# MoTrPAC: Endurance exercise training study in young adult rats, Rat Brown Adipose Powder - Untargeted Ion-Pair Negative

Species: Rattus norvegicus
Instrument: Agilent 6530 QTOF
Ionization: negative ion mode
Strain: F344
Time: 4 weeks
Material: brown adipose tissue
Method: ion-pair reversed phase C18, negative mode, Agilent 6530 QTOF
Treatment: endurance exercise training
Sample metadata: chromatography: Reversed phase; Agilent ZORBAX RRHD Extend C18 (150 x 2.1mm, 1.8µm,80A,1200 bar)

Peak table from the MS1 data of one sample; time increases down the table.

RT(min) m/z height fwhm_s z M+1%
5.57 437.044 3.3e3 6 - -
5.57 651.066 3.3e3 5 - -
5.57 668.990 3.1e3 5 - -
5.57 355.961 2.9e3 5 - -
5.57 667.034 2.3e3 4 - -
5.57 370.968 2.2e3 4 - -
5.57 561.932 2.2e3 6 - -
5.57 421.939 2.0e3 7 - -
5.59 442.073 5.6e3 5 - -
5.59 214.989 5.0e3 6 - -
5.59 318.999 4.3e3 6 - -
5.59 467.973 3.8e3 10 1 47
5.59 494.984 3.5e3 5 - -
5.59 769.031 2.6e3 4 - -
5.59 585.946 2.1e3 11 - -
5.59 503.942 2.1e3 5 - -
5.61 258.980 3.6e3 6 - -
5.61 146.046 3.6e3 10 - -
5.61 362.291 3.5e3 5 - -
5.61 363.921 2.1e3 37 - -
5.62 433.177 3.7e3 4 - -
5.62 263.993 3.0e3 25 - -
5.62 103.920 3.0e3 7 - -
5.62 391.166 2.1e3 4 - -
5.64 390.982 6.2e3 7 - -
5.64 232.976 5.8e3 21 - -
5.64 118.925 4.3e3 64 - -
5.64 485.032 4.1e3 4 - -
5.66 99.926 4.5e3 33 - -
5.66 288.950 4.0e3 9 - -
5.67 100.934 4.8e3 15 - -
5.67 115.921 4.3e3 18 - -
5.67 370.953 2.9e3 10 - -
5.67 479.914 2.6e3 15 - -
5.67 433.963 2.5e3 5 - -
5.67 345.961 2.3e3 13 - -
5.67 518.885 2.2e3 6 - -
5.67 286.950 2.0e3 8 - -
5.67 446.938 2.0e3 7 - -
5.69 132.924 9.4e3 12 - -
5.69 363.974 7.5e3 10 1 24
5.69 369.008 7.3e3 6 - -
5.69 399.940 5.3e3 9 - -
5.69 175.024 5.0e3 5 - -
5.69 308.989 4.8e3 7 - -
5.69 402.946 4.5e3 6 - -
5.69 135.030 4.1e3 13 - -
5.69 424.928 4.0e3 7 - -
5.69 342.925 3.8e3 6 - -
5.69 365.036 3.5e3 6 - -
5.69 202.929 3.1e3 9 - -
5.69 521.960 3.0e3 11 1 30
5.69 273.942 2.9e3 6 - -
5.69 352.980 2.6e3 12 - -
5.69 575.938 2.5e3 11 - -
5.69 466.974 2.3e3 6 - -
5.69 444.937 2.3e3 9 - -
5.69 324.094 2.2e3 5 - -
5.69 506.930 2.2e3 9 - -
5.69 290.946 2.1e3 23 - -
5.69 526.993 2.1e3 6 - -
5.71 99.009 9.1e3 6 - -
5.71 303.953 8.5e3 9 1 26
5.71 595.938 8.0e3 6 - -
5.71 689.016 4.2e3 5 1 48
5.71 481.949 4.2e3 7 1 32
5.71 145.014 4.1e3 6 - -
5.71 499.951 4.1e3 7 - -
5.71 111.009 4.0e3 6 - -
5.71 384.973 3.9e3 6 - -
5.71 57.035 3.5e3 6 - -
5.71 330.999 3.5e3 9 - -
5.71 85.030 3.2e3 5 - -
5.71 270.978 2.9e3 11 - -
5.71 181.012 2.7e3 9 - -
5.71 444.993 2.6e3 6 - -
5.71 557.926 2.3e3 8 - -
5.71 598.943 2.2e3 9 1 58
5.72 496.025 9.9e3 6 1 24
5.72 382.031 9.8e3 7 1 20
5.72 586.098 8.3e3 5 1 29
5.72 533.186 6.5e3 4 - -
5.72 380.030 6.4e3 6 - -
5.72 302.067 4.7e3 6 - -
5.72 451.008 3.7e3 7 - -
5.72 317.968 3.7e3 10 - -
5.72 593.949 3.6e3 10 - -
5.72 593.031 3.3e3 5 - -
5.72 575.020 3.2e3 6 - -
5.72 399.028 3.1e3 8 - -
5.72 525.044 2.9e3 6 - -
5.72 450.970 2.6e3 6 - -
5.72 589.105 2.6e3 5 - -
5.72 434.989 2.4e3 5 - -
5.72 427.965 2.2e3 6 - -
5.72 597.031 2.1e3 5 - -
5.72 312.095 2.1e3 5 - -
5.72 516.008 2.0e3 4 - -
5.72 263.939 2.0e3 12 - -
5.74 141.017 6.0e3 17 - -
